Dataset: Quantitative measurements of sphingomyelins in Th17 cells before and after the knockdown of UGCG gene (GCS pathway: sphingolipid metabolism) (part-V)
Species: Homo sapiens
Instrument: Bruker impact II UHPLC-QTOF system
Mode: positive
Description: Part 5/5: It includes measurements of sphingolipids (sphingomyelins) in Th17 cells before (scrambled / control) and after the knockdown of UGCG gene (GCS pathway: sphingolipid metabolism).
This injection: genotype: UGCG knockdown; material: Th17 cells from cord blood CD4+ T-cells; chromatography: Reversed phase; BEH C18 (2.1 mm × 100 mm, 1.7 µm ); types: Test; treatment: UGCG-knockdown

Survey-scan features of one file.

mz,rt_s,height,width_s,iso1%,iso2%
604.437,184,1.7e3,7,-,-
470.346,184,1.6e3,10,-,-
692.489,184,1.6e3,7,-,-
484.217,184,1.3e3,5,-,-
644.388,184,1.1e3,5,57,-
348.254,184,8.0e2,4,-,-
632.430,184,7.5e2,5,-,-
732.541,185,5.1e3,6,44,13
591.477,185,3.6e3,5,40,-
607.452,185,2.9e3,5,44,-
443.216,185,1.4e3,6,37,-
355.365,185,1.4e3,4,-,-
727.375,185,8.0e2,5,-,-
324.190,185,1.6e3,7,-,-
560.411,185,1.4e3,8,46,-
358.238,185,1.1e3,8,-,-
585.490,185,1.0e3,6,61,-
340.242,185,9.4e2,5,-,-
286.234,186,1.9e3,5,-,-
622.403,186,1.6e3,6,-,-
470.849,186,9.6e2,12,-,-
308.217,187,1.4e3,6,-,-
711.382,187,1.3e3,5,47,-
516.384,187,1.3e3,6,44,-
341.349,187,1.1e3,5,-,-
878.633,187,1.1e3,14,50,-
672.484,187,9.1e2,10,-,-
353.245,187,8.8e2,10,-,-
365.311,187,8.1e2,10,-,-
385.150,187,8.0e2,5,-,-
244.114,187,7.1e2,8,-,-
526.354,187,6.9e2,3,-,-
309.221,187,6.8e2,7,-,-
251.044,187,3.1e3,6,18,-
448.334,187,1.4e3,9,76,-
342.200,187,1.2e3,6,-,-
401.125,187,1.2e3,6,-,-
466.116,187,8.3e2,7,-,-
348.273,187,7.0e2,11,-,-
270.312,188,4.0e3,6,23,-
549.169,188,1.7e3,9,29,-
230.209,188,1.2e3,9,-,-
528.240,188,9.8e2,7,-,-
472.358,188,9.7e2,7,-,-
540.406,188,2.4e3,6,37,-
834.608,188,2.0e3,9,47,-
303.286,188,1.1e3,9,-,-
300.196,188,1.1e3,4,-,-
365.756,188,1.0e3,6,-,-
366.258,188,8.5e2,3,-,-
400.357,188,7.4e2,7,-,-
318.206,189,3.4e3,5,30,-
496.380,189,3.3e3,6,32,-
445.116,189,3.0e3,5,39,30
485.108,189,1.8e3,5,46,33
636.473,189,1.8e3,5,75,-
400.224,189,1.5e3,5,-,-
584.432,189,1.4e3,7,-,-
482.328,189,7.2e2,5,-,-
612.427,189,7.0e2,8,-,-
501.082,189,3.9e3,5,50,39
452.354,189,3.2e3,5,31,-
468.050,189,1.4e3,4,35,64
426.320,189,1.2e3,10,59,-
524.373,189,1.2e3,6,-,-
568.400,189,8.7e2,6,-,-
281.048,189,8.2e2,8,-,-
533.341,189,6.9e2,10,-,-
746.557,190,4.8e3,10,54,11
437.310,190,4.0e3,6,31,-
790.582,190,3.3e3,10,50,15
371.098,190,3.1e3,5,39,21
421.337,190,1.7e3,6,39,-
487.206,190,1.0e3,4,-,-
223.060,190,9.3e2,5,-,-
355.066,190,9.1e2,6,-,-
209.078,190,8.4e2,7,-,-
364.339,190,7.7e2,5,-,-
228.230,190,3.2e3,6,16,-
424.150,190,2.8e3,5,30,47
399.354,190,2.7e3,6,-,-
408.332,190,1.9e3,8,-,-
298.252,190,1.7e3,5,-,-
347.312,190,9.5e2,6,-,-
338.245,190,9.2e2,5,-,-
599.438,190,7.4e2,4,-,-
688.450,190,7.4e2,5,-,-
406.240,191,5.2e3,5,31,11
343.184,191,5.0e3,5,27,-
424.250,191,4.9e3,5,32,13
446.233,191,4.1e3,5,37,18
462.206,191,2.8e3,5,33,21
382.213,191,1.9e3,6,-,-
297.079,191,1.7e3,6,-,-
628.494,191,1.5e3,5,57,-
344.258,191,1.5e3,8,32,-
364.193,191,1.3e3,5,-,-
408.364,191,1.3e3,5,-,-
299.059,191,1.2e3,7,-,-
299.254,191,1.2e3,18,-,-
475.294,191,1.1e3,4,-,-
814.546,191,1.0e3,6,46,-
480.349,191,1.0e3,5,-,-
488.321,191,9.4e2,5,-,-
672.520,191,9.2e2,7,-,-
400.162,191,8.8e2,6,-,-
451.359,191,8.6e2,5,-,-
496.416,191,3.9e3,5,34,-
584.468,191,2.5e3,5,36,-
366.239,191,1.4e3,7,-,-
531.232,191,1.1e3,5,-,-
770.521,191,1.0e3,5,36,-
326.248,191,9.8e2,6,-,-
429.314,191,9.8e2,6,-,-
379.235,191,9.7e2,4,-,-
376.315,191,8.5e2,5,-,-
547.207,191,8.4e2,6,-,-
540.442,192,3.3e3,5,36,-
452.390,192,2.6e3,5,34,-
534.290,192,2.3e3,4,31,-
518.316,192,2.1e3,4,33,-
665.495,192,1.9e3,5,76,-
392.288,192,1.7e3,5,43,-
465.155,192,1.4e3,5,-,-
726.494,192,9.6e2,6,54,-
250.083,192,8.5e2,4,-,-
362.209,192,8.2e2,6,-,-
467.154,192,7.5e2,5,-,-
407.333,192,4.0e3,6,-,-
628.458,192,1.4e3,6,-,-
242.245,192,1.2e3,8,-,-
638.398,192,1.1e3,5,-,-
391.337,192,7.6e2,6,-,-
311.161,193,3.8e3,6,20,-
563.185,193,1.9e3,8,37,-
385.289,193,1.1e3,5,-,-
774.553,193,7.4e2,7,66,-
533.166,193,1.4e3,4,34,58
682.467,193,1.0e3,5,62,-
412.338,193,8.4e2,4,-,-
411.169,193,8.2e2,7,-,-
731.527,193,7.4e2,7,-,-
388.250,193,7.2e2,32,-,-
414.109,193,7.2e2,5,-,-
391.280,194,1.5e3,8,-,-
383.215,194,1.3e3,8,-,-
374.299,194,1.2e3,5,-,-
463.325,194,1.2e3,6,46,-
542.256,194,1.1e3,6,-,-
464.353,194,1.0e3,5,-,-
401.263,194,7.6e2,5,-,-
428.369,194,2.8e3,6,29,-
445.231,194,2.6e3,19,-,-
390.273,194,2.1e3,5,-,-
352.317,194,1.7e3,5,28,-
638.437,194,1.2e3,9,-,-
286.307,194,1.1e3,6,-,-
367.243,194,9.3e2,7,-,-
666.499,194,7.4e2,6,-,-
653.415,194,7.0e2,6,-,-
454.288,195,3.9e3,4,36,-
730.525,195,1.3e3,6,-,-
357.237,195,9.4e2,4,-,-
341.206,195,7.8e2,7,-,-
643.477,195,7.2e2,7,-,-
608.387,195,4.3e3,5,37,10
341.263,195,1.4e3,6,-,-
686.499,195,1.2e3,10,59,-
594.416,195,7.8e2,7,-,-
652.411,196,1.8e3,4,-,-
694.515,196,1.6e3,5,71,-
313.211,196,2.3e3,6,30,-
674.456,196,2.1e3,5,55,23
575.065,196,1.7e3,4,-,-
292.281,196,1.5e3,5,-,-
679.413,196,1.2e3,6,60,-
577.064,196,1.2e3,3,-,-
991.486,196,1.1e3,4,72,-
657.479,196,7.4e2,5,-,-
353.349,197,2.3e3,4,37,-
642.473,197,1.6e3,6,-,-
253.211,197,9.8e2,5,-,-
420.328,197,3.0e3,5,-,-
622.402,197,1.6e3,6,-,-
425.283,197,1.1e3,4,-,-
403.302,197,9.4e2,5,-,-
351.326,197,8.2e2,20,-,-
480.304,198,2.4e3,5,39,-
598.448,198,2.1e3,6,41,-
538.345,198,2.0e3,4,35,-
508.297,198,9.0e2,3,-,-
239.147,198,1.3e3,8,-,-
306.297,198,8.1e2,17,-,-
289.270,199,4.1e3,19,-,-
554.421,199,2.5e3,7,48,-
353.205,199,2.3e3,5,-,-
337.231,199,2.0e3,5,29,-
259.187,199,1.2e3,5,-,-
241.177,199,7.0e2,6,-,-
565.406,199,6.8e2,5,-,-
311.252,199,2.6e3,12,-,-
723.536,199,1.5e3,4,55,-
480.341,199,1.5e3,4,33,-
443.331,199,1.1e3,7,-,-
510.396,200,4.0e3,6,-,-
421.347,200,3.3e3,6,-,-
429.256,200,1.4e3,20,42,-
521.380,200,1.3e3,5,54,-
389.264,200,9.7e2,12,-,-
466.370,200,4.5e3,5,34,-
564.358,200,8.3e2,7,-,-
556.272,200,8.2e2,12,-,-
723.382,200,7.3e2,4,-,-
637.423,201,1.5e3,9,-,-
499.368,201,1.3e3,5,51,-
871.431,201,1.2e3,4,57,-
543.393,201,7.5e2,5,-,-
414.240,201,7.5e2,3,-,-
312.255,201,7.1e2,10,-,-
511.399,201,1.3e3,7,-,-
327.226,201,1.3e3,12,33,-
355.278,201,9.8e2,6,-,-
357.199,201,9.2e2,4,-,-
335.218,201,8.5e2,9,-,-
290.274,201,8.4e2,19,-,-
409.281,201,7.2e2,19,-,-
373.174,202,1.6e3,4,-,-
717.550,202,9.4e2,4,-,-
577.201,202,8.6e2,6,-,-
399.305,202,7.7e2,10,-,-
636.418,202,3.4e3,8,-,-
350.323,202,2.9e3,15,-,-
477.355,202,1.4e3,5,40,-
504.338,202,9.6e2,4,-,-
427.299,202,8.5e2,3,-,-
351.227,202,7.5e2,6,-,-
460.227,202,7.4e2,3,-,-
415.276,202,7.0e2,8,-,-
333.296,203,5.0e3,14,27,-
422.345,203,3.2e3,6,29,-
405.317,203,1.3e3,5,-,-
752.558,203,1.0e3,4,95,-
507.098,203,6.9e2,3,-,-
383.274,203,1.1e3,6,-,-
892.649,203,1.1e3,4,53,-
444.252,203,1.1e3,5,-,-
455.341,204,1.3e3,5,56,-
583.319,204,1.1e3,4,-,-
433.328,204,1.1e3,7,67,-
366.257,204,1.1e3,5,-,-
344.258,204,7.0e2,10,-,-
361.292,204,1.4e3,5,-,-
508.372,204,1.1e3,4,-,-
430.236,204,1.0e3,11,-,-
702.470,204,7.4e2,9,50,-
413.265,205,3.1e3,7,-,-
430.177,205,2.2e3,7,31,-
848.624,205,1.9e3,5,49,-
475.424,205,1.0e3,6,-,-
446.151,205,1.0e3,7,-,-
339.247,205,8.0e2,8,-,-
411.314,205,7.2e2,3,-,-
372.270,205,3.7e3,5,24,-
804.598,205,3.0e3,5,47,15
369.344,205,2.3e3,4,35,-
468.289,205,1.8e3,8,-,-
646.406,205,1.6e3,9,45,-
358.749,205,9.1e2,6,53,-
317.265,205,9.1e2,5,-,-
426.214,205,8.7e2,6,-,-
700.528,205,7.6e2,3,-,-
1065.773,205,7.6e2,4,-,-
312.359,206,3.6e3,5,25,-
1066.771,206,3.6e3,4,63,40
738.524,206,3.4e3,5,-,-
365.757,206,2.5e3,5,-,-
754.498,206,2.5e3,5,-,-
504.230,206,1.4e3,5,38,-
775.445,206,1.4e3,5,59,88
1082.744,206,1.3e3,3,69,-
436.243,206,1.3e3,5,-,-
594.408,206,9.8e2,5,54,-
346.059,206,9.0e2,8,-,-
260.237,206,8.7e2,5,-,-
419.363,206,7.4e2,4,-,-
531.486,206,1.5e3,5,41,-
330.224,206,1.4e3,4,-,-
464.309,206,1.3e3,4,-,-
699.528,206,9.6e2,4,-,-
330.157,206,8.4e2,15,-,-
446.307,206,8.0e2,6,-,-
448.149,206,7.3e2,6,-,-
428.237,207,5.1e3,10,-,-
760.573,207,4.0e3,5,49,12
411.266,207,2.9e3,7,-,-
405.347,207,2.6e3,6,31,-
311.291,207,2.4e3,4,19,-
255.229,207,2.1e3,9,21,-
440.309,207,1.8e3,4,31,-
672.415,207,1.3e3,7,55,-
432.175,207,1.2e3,6,-,-
414.262,207,1.1e3,8,-,-
513.141,207,9.2e2,7,-,-
473.203,207,7.6e2,10,-,-
688.390,207,7.5e2,14,-,-
295.296,207,2.7e3,4,26,-
717.545,207,2.6e3,7,33,-
511.143,207,9.3e2,8,-,-
399.391,208,4.8e3,5,30,-
694.460,208,4.7e3,5,43,9
655.500,208,1.8e3,11,-,-
676.450,208,1.7e3,9,50,-
427.240,208,1.5e3,10,-,-
471.203,208,1.3e3,9,-,-
313.270,208,1.1e3,9,-,-
335.289,208,8.9e2,5,-,-
283.172,208,7.5e2,14,-,-
682.459,208,7.1e2,6,-,-
458.380,208,1.2e3,4,-,-
375.320,208,1.0e3,6,-,-
379.772,208,7.6e2,3,-,-
519.401,208,7.5e2,6,-,-
554.172,209,3.6e3,4,51,37
355.067,209,2.3e3,5,31,25
537.144,209,1.3e3,4,43,34
519.135,209,1.2e3,4,54,46
484.263,209,1.1e3,12,-,-
402.281,209,1.1e3,3,-,-
418.277,209,9.4e2,4,-,-
583.073,209,8.0e2,4,71,-
575.101,209,1.8e3,4,41,46
449.222,209,1.5e3,8,32,65
391.290,209,1.2e3,7,-,-
458.268,209,1.1e3,5,-,-
474.243,209,1.0e3,4,-,-
554.458,209,1.0e3,4,-,-
693.474,209,8.2e2,7,-,-
415.260,209,8.1e2,10,-,-
270.241,209,7.5e2,4,-,-
300.286,210,8.0e2,4,-,-
371.360,210,2.7e3,6,26,-
414.355,210,2.2e3,5,38,-
406.241,210,2.1e3,5,32,-
656.500,210,8.9e2,13,41,-
568.396,210,7.7e2,4,-,-
436.338,210,7.4e2,5,-,-
624.382,210,6.9e2,5,-,-
369.380,211,5.1e3,5,30,-
386.377,211,2.1e3,8,26,-
488.280,211,1.9e3,4,48,-
504.253,211,1.8e3,4,36,-
523.320,211,1.2e3,4,41,-
638.399,211,1.2e3,6,-,-
553.722,211,1.0e3,3,53,-
392.288,211,9.6e2,6,-,-
637.459,211,7.0e2,4,-,-
821.566,211,6.9e2,3,75,-
370.328,211,1.8e3,5,41,-
392.309,211,1.3e3,6,43,-
539.294,212,2.1e3,4,35,23
518.364,212,1.7e3,5,41,-
552.406,212,1.0e3,4,-,-
508.379,212,8.7e2,8,-,-
799.555,212,8.3e2,5,58,-
539.047,212,7.8e2,4,93,-
777.541,212,1.0e3,4,94,-
427.299,212,1.0e3,6,-,-
510.432,212,9.8e2,5,-,-
408.284,212,8.0e2,5,-,-
396.381,212,7.6e2,4,-,-
755.529,213,1.9e3,5,52,-
798.552,213,7.6e2,4,-,-
548.423,213,7.0e2,5,-,-
427.386,213,2.6e3,5,32,-
608.387,213,1.4e3,8,43,-
443.273,213,1.3e3,4,-,-
400.355,213,1.2e3,6,-,-
428.371,213,8.0e2,7,-,-
465.341,214,4.2e3,5,34,17
719.528,214,4.1e3,5,47,15
733.515,214,1.8e3,5,100,-
449.368,214,1.4e3,6,42,-
400.375,214,1.0e3,6,-,-
708.478,214,9.9e2,10,51,-
802.584,214,8.9e2,4,-,-
568.439,214,7.5e2,7,-,-
326.206,215,2.4e3,36,-,-
666.429,215,1.9e3,5,53,21
480.343,215,8.0e2,4,-,-
754.524,215,7.9e2,5,-,-
711.501,215,2.8e3,5,67,-
758.556,215,1.0e3,4,-,-
495.020,215,8.1e2,5,70,-
689.488,216,3.3e3,5,65,-
388.390,216,1.5e3,4,22,-
562.323,216,1.5e3,4,37,-
622.403,216,1.2e3,5,-,-
710.499,216,9.9e2,4,-,-
546.349,216,9.5e2,6,-,-
469.290,216,8.6e2,10,-,-
